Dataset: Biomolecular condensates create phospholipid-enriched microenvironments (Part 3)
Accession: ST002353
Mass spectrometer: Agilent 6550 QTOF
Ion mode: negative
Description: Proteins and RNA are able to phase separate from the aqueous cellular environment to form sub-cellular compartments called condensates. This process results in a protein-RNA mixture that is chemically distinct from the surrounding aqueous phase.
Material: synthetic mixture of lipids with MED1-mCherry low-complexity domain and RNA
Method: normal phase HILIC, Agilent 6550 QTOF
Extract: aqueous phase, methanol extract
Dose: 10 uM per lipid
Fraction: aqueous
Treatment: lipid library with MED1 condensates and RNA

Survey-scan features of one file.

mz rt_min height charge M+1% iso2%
694.015 1.32 1.9e4 - - -
596.055 1.32 1.9e4 - - -
624.087 1.32 1.9e4 - - -
681.997 1.32 1.9e4 - - -
618.008 1.32 1.8e4 - - -
716.109 1.32 1.7e4 - - -
644.036 1.32 1.6e4 - - -
620.011 1.32 1.6e4 - - -
661.044 1.32 1.5e4 - - -
582.039 1.32 1.4e4 - - -
680.001 1.32 1.4e4 - - -
630.025 1.32 1.4e4 - - -
562.097 1.32 1.4e4 - - -
576.113 1.32 1.4e4 - - -
590.129 1.32 1.4e4 - - -
572.026 1.32 1.3e4 - - -
652.029 1.32 1.3e4 - - -
772.027 1.32 1.2e4 - - -
599.045 1.32 1.1e4 - - -
250.146 1.32 1.1e4 - - -
714.022 1.32 1.1e4 - - -
582.103 1.32 1.1e4 - - -
368.183 1.32 1.0e4 - - -
697.027 1.32 8.9e3 - - -
372.167 1.32 8.5e3 - - -
886.041 1.34 2.8e4 - - -
784.000 1.34 2.5e4 - - -
584.039 1.34 2.4e4 - - -
900.056 1.34 2.0e4 - - -
805.438 1.34 1.8e4 - - -
570.028 1.34 1.6e4 - - -
552.068 1.34 1.6e4 - - -
597.178 1.34 1.6e4 - - -
588.033 1.34 1.6e4 - - -
579.347 1.34 1.4e4 - - -
1014.081 1.34 1.3e4 - - -
574.025 1.34 1.2e4 - - -
645.029 1.34 1.0e4 - - -
590.034 1.34 9.2e3 - - -
438.020 1.34 7.2e3 - - -
